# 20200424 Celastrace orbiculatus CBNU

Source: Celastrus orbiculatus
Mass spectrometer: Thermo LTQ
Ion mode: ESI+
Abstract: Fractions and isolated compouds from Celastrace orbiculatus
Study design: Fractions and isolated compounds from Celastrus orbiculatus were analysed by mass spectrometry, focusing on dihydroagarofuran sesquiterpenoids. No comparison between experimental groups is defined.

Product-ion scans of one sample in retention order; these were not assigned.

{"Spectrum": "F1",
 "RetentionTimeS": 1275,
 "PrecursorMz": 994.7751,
 "mz_array": [657.582,927.703,639.481,909.735,449.389,713.627,621.563,945.657,515.315,577.523,603.354,431.497,425.443,321.215,331.380,595.663,451.475,731.585],
 "intensity_array": [100,81,65,61,53,42,28,10,10,8,8,8,7,5,5,5,5,4]}

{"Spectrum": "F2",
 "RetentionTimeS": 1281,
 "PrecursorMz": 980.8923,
 "mz_array": [639.563,657.618,913.732,895.702,699.601,449.318,621.615,531.307,443.516,429.338,515.487,405.311,711.413,585.534,587.524,321.221,645.563,355.224],
 "intensity_array": [100,81,66,61,45,43,35,11,11,8,8,7,5,5,5,5,4,4]}

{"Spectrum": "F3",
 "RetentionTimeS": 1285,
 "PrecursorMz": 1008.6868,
 "mz_array": [941.831,657.627,639.552,923.750,621.540,727.624,449.405,431.527,671.667,959.797,429.373,377.324,745.728,905.985,781.968,603.695,673.389,515.305],
 "intensity_array": [100,94,77,76,63,55,39,17,12,10,10,10,9,9,8,8,6,6]}

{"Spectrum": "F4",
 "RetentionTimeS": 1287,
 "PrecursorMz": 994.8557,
 "mz_array": [657.596,639.637,927.645,909.804,713.531,449.425,621.613,389.244,671.449,515.345,945.801,603.646,405.242,429.322,497.269,493.445,699.772,473.461],
 "intensity_array": [100,93,67,62,39,34,28,9,9,8,8,7,7,6,5,5,5,5]}

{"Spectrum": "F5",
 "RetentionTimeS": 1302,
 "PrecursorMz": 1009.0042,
 "mz_array": [941.794,449.329,657.613,639.513,923.740,727.577,621.591,331.407,671.439,497.522,413.464,515.529,964.851,751.428,595.912,425.721,349.849,471.514],
 "intensity_array": [100,67,66,62,60,48,40,13,11,8,8,7,7,6,5,5,5,5]}

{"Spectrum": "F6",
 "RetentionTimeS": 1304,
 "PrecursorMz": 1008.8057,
 "mz_array": [639.478,657.540,941.790,923.685,727.582,449.253,621.585,443.481,533.045,429.706,429.060,671.715,411.474,469.562,640.116,335.243,960.136,577.329],
 "intensity_array": [100,94,90,67,56,54,32,11,10,9,9,8,7,7,7,6,6,5]}

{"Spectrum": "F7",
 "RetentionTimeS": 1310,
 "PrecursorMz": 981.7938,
 "mz_array": [914.783,658.652,896.790,640.701,639.499,932.948,914.106,450.397,700.413,622.686,657.550,621.889,711.539,331.132,938.084,516.522,449.504,428.909],
 "intensity_array": [100,85,65,55,34,31,29,24,22,19,16,15,15,13,12,11,11,11]}

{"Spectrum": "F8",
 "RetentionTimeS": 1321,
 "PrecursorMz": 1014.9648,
 "mz_array": [996.924,997.943,971.899,970.858,965.410,983.871,982.998,947.771,921.959,952.931,966.064,729.703,686.496,994.532,742.778,701.775,769.097],
 "intensity_array": [100,50,22,22,12,10,5,4,3,2,2,2,2,2,1,1,1]}

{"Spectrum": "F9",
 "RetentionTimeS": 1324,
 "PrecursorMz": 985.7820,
 "mz_array": [967.884,969.011,941.972,942.870,935.852,729.742,953.971,730.643,739.804,923.761],
 "intensity_array": [100,29,10,6,5,3,2,2,1,1]}

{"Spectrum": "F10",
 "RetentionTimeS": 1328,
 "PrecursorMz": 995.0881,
 "mz_array": [639.499,909.690,657.624,927.797,449.380,621.619,713.564,515.426,603.739,945.642,601.322,411.437,671.680,443.545,659.056,429.406,531.658,928.810],
 "intensity_array": [100,99,82,77,60,52,45,14,11,9,9,8,7,7,7,6,6,6]}

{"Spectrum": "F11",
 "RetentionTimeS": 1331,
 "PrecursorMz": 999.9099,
 "mz_array": [981.897,982.962,955.921,956.958,729.697,949.896,950.922,967.941,968.894,753.855,730.850],
 "intensity_array": [100,62,18,10,5,4,3,3,3,2,2]}

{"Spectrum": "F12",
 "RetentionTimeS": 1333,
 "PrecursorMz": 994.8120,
 "mz_array": [657.583,927.826,639.507,909.670,449.359,621.578,713.630,431.342,331.185,577.664,483.740,923.753,531.253,653.508,945.613,603.630,425.377,429.338],
 "intensity_array": [100,92,78,62,61,42,37,12,9,8,7,6,5,4,4,4,4,3]}

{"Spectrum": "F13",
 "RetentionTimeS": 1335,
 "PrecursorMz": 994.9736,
 "mz_array": [639.580,657.607,909.713,713.651,621.505,927.637,449.399,952.110,711.745,687.650,431.439,443.348,671.611,429.384,367.319,601.513,402.984,533.502],
 "intensity_array": [100,98,93,78,69,66,52,13,13,9,9,8,7,6,6,6,6,4]}

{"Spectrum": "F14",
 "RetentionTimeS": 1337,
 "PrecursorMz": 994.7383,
 "mz_array": [639.523,657.521,927.765,909.716,449.309,621.585,713.763,443.359,531.353,515.303,495.335,613.612,513.319,331.193,687.597,601.213,561.760,471.416],
 "intensity_array": [100,98,83,81,55,43,39,12,10,10,6,6,6,6,6,6,5,5]}

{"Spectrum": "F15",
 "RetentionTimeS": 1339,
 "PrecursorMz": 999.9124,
 "mz_array": [981.890,982.955,956.006,957.024,949.838,729.662,968.888,967.967,730.771,950.883,937.969,754.904,711.634,753.879],
 "intensity_array": [100,53,15,9,7,7,3,2,2,2,2,2,1,1]}

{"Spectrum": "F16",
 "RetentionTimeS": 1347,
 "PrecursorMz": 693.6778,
 "mz_array": [633.639,317.367,415.386,634.721,624.579,416.281,318.388,377.441,593.871,635.771,623.620,583.616,676.047,299.277,657.807],
 "intensity_array": [100,35,35,28,4,4,3,3,3,3,2,1,1,1,1]}

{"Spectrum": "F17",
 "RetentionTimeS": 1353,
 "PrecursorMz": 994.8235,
 "mz_array": [657.524,927.691,909.781,449.365,639.677,713.573,429.524,945.777,621.649,515.484,595.689,531.378,533.256,431.436,639.032,671.629,413.363,421.300],
 "intensity_array": [100,71,58,57,36,30,15,15,13,12,10,8,7,7,7,7,6,5]}

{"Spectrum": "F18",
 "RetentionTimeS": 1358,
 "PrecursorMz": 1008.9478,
 "mz_array": [657.584,639.583,923.781,941.668,621.578,727.681,449.491,960.037,429.517,495.526,713.949,643.571,955.883,497.571,653.648,443.448,595.629,455.674],
 "intensity_array": [100,76,68,60,56,52,35,21,14,11,11,9,9,9,8,8,6,5]}

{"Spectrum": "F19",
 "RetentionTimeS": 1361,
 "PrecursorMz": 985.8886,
 "mz_array": [967.863,968.833,942.039,942.936,729.594,935.893,730.760,925.067,953.744,917.930,954.664,924.148,969.487],
 "intensity_array": [100,43,17,8,7,4,3,2,2,2,2,2,1]}

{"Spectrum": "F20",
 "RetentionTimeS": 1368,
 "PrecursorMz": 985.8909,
 "mz_array": [967.904,968.894,942.016,942.987,935.912,729.713,924.772,953.967,730.716,936.986,711.929],
 "intensity_array": [100,38,14,5,3,2,2,2,2,1,1]}

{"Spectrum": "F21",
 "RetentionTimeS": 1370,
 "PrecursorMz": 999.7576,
 "mz_array": [981.845,982.913,955.938,729.570,949.938,957.020,951.015,967.932,753.446,754.979,711.307,968.956,754.146,618.612],
 "intensity_array": [100,24,23,6,6,5,3,2,2,2,2,1,1,1]}

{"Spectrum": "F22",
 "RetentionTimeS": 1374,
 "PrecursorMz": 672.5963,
 "mz_array": [655.689,377.323,595.783,637.700,379.435,655.028,259.258,317.315,521.648,559.656,375.345,323.326,503.520,557.764,573.559,243.304,426.940,241.159],
 "intensity_array": [100,62,52,18,16,11,10,9,9,8,8,6,6,6,6,5,5,5]}

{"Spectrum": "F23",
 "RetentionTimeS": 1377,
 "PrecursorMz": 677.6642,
 "mz_array": [617.568,399.419,618.690,400.325,595.541,596.765,517.420,377.133,645.409],
 "intensity_array": [100,62,24,10,9,4,2,2,2]}

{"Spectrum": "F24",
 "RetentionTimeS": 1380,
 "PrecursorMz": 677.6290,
 "mz_array": [617.606,399.410,618.746,595.610,400.439,301.279,336.401,659.522,525.246,243.292,596.695],
 "intensity_array": [100,56,39,17,13,5,2,2,2,2,1]}

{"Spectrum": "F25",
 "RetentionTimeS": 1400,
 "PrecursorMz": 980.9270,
 "mz_array": [913.685,657.683,639.612,895.739,449.296,621.601,950.083,699.624,603.585,717.616,671.722,689.681,309.249,657.062,391.465,643.472,503.310,429.699],
 "intensity_array": [100,79,72,71,61,35,20,16,13,13,12,10,9,9,7,6,5,5]}

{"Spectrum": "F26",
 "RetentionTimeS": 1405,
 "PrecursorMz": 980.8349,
 "mz_array": [657.589,895.773,913.631,639.655,449.355,621.585,699.663,443.359,711.499,469.443,577.901,931.705,603.432,309.225,451.468,481.558,515.583,663.422],
 "intensity_array": [100,74,73,71,67,47,40,16,12,11,11,10,9,9,8,7,7,6]}

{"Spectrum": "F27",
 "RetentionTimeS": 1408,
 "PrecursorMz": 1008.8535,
 "mz_array": [941.674,657.625,923.696,727.650,639.612,621.611,449.371,451.391,443.303,515.396,531.499,603.603,595.712,431.518,653.674,905.884,537.656,555.517],
 "intensity_array": [100,89,71,70,62,55,50,22,16,12,12,10,10,9,7,7,7,5]}

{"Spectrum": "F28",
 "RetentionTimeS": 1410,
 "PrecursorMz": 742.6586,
 "mz_array": [657.499,675.555,449.360,461.459,639.517,431.404,621.520,443.324,658.566,513.383,604.556,613.533,631.584,407.405,361.335,341.793,693.642,389.277],
 "intensity_array": [100,75,32,25,14,5,5,4,3,3,3,3,2,2,2,2,2,2]}

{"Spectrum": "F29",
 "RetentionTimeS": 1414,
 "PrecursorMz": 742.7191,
 "mz_array": [657.624,675.493,449.461,461.327,639.447,621.481,658.587,640.488,531.414,265.226,676.559,693.626,389.330,407.292,724.701,447.404,643.562,405.435],
 "intensity_array": [100,48,27,16,13,5,4,3,3,3,3,2,2,2,2,2,2,2]}

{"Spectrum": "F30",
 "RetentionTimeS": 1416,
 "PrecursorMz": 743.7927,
 "mz_array": [658.492,676.434,450.444,640.619,462.504,449.489,461.459,657.534,659.579,677.179,514.338,622.719,694.375,532.287,350.141,671.060,407.180,444.405],
 "intensity_array": [100,62,29,16,10,10,8,6,5,5,4,4,4,4,3,3,3,3]}

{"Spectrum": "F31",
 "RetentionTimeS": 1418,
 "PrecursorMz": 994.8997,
 "mz_array": [657.533,927.774,909.763,639.571,449.391,713.682,621.587,531.093,671.509,369.400,945.832,451.349,533.238,513.580,431.385,603.642,731.603,601.642],
 "intensity_array": [100,84,69,55,46,44,33,8,8,8,8,8,8,7,7,7,5,5]}

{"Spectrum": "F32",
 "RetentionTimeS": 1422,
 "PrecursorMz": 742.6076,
 "mz_array": [657.531,675.537,449.434,461.416,639.545,531.350,447.517,693.735,407.292,595.668,533.308,431.345,515.547,287.260,689.376,429.157,389.374,513.451],
 "intensity_array": [100,59,28,15,15,6,6,5,4,4,2,2,2,2,2,1,1,1]}

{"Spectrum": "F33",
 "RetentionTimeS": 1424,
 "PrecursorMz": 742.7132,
 "mz_array": [657.513,675.441,449.367,461.489,639.568,658.592,531.278,447.325,349.259,621.515,429.493,450.269,495.383,676.442,407.423,462.380,693.886,640.555],
 "intensity_array": [100,60,25,13,12,7,6,4,3,3,2,2,2,2,2,2,2,1]}

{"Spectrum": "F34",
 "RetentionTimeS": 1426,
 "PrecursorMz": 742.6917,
 "mz_array": [657.519,675.490,449.454,639.523,461.453,621.536,658.459,429.327,531.329,447.335,693.577,515.437,676.532,443.435,595.621,431.352,407.306,405.400],
 "intensity_array": [100,60,27,19,15,4,4,3,3,3,2,2,2,2,2,2,2,2]}

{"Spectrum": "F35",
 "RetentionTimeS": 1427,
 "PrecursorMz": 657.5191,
 "mz_array": [639.559,621.505,497.539,387.420,613.734,443.327,603.668,565.698,375.234,449.478,429.347,487.315,389.313,453.311,479.430,391.277,595.580,405.712],
 "intensity_array": [100,39,12,11,11,9,8,8,6,6,6,6,5,4,4,4,4,4]}

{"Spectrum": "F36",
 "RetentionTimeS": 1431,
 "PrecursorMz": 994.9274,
 "mz_array": [657.529,639.578,927.688,909.774,449.376,713.703,621.642,945.754,515.449,497.444,429.450,891.765,531.271,443.405,513.366,671.544,601.357,425.434],
 "intensity_array": [100,81,80,72,53,48,36,10,8,7,7,7,6,6,6,5,5,4]}

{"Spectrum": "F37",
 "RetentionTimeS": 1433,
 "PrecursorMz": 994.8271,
 "mz_array": [657.528,639.616,927.761,909.686,449.380,713.676,621.533,443.473,603.542,945.903,497.357,531.545,431.303,577.616,533.307,515.439,671.432,331.329],
 "intensity_array": [100,88,76,73,48,42,40,9,8,8,7,6,5,4,4,4,4,4]}

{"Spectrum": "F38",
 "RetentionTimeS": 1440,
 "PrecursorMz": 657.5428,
 "mz_array": [639.575,621.486,443.530,449.422,613.662,280.926,387.299,319.328,547.701,487.313,427.327,365.354,429.427,393.323,411.374,585.812,229.158,329.136],
 "intensity_array": [100,27,16,16,12,9,6,5,5,4,4,4,4,3,3,3,3,3]}

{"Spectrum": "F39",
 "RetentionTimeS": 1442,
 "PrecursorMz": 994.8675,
 "mz_array": [657.615,639.558,927.747,909.715,713.686,449.342,621.542,515.319,945.742,443.462,531.491,429.491,603.621,595.552,431.444,331.326,497.479,891.703],
 "intensity_array": [100,88,82,67,49,46,45,10,10,8,7,6,5,5,5,5,5,4]}

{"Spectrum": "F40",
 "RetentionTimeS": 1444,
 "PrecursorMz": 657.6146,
 "mz_array": [639.617,621.512,449.329,613.330,469.480,443.499,595.655,531.497,565.531,431.387,585.712,429.457,329.177,603.482,425.489,405.676,461.460,281.290],
 "intensity_array": [100,20,13,10,10,9,9,8,7,6,6,6,5,5,4,4,4,3]}

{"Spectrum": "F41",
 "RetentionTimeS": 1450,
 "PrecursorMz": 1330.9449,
 "mz_array": [1245.821,1312.931,975.693,1263.923,1312.325,957.636,1227.983,639.489,993.624,621.572,909.633,939.736,713.587,891.694],
 "intensity_array": [100,12,12,8,7,5,4,3,3,3,2,2,1,1]}

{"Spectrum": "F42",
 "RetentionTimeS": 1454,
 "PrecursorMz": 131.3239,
 "mz_array": [110.901,118.954,109.958,108.008,119.943],
 "intensity_array": [100,49,22,4,4]}
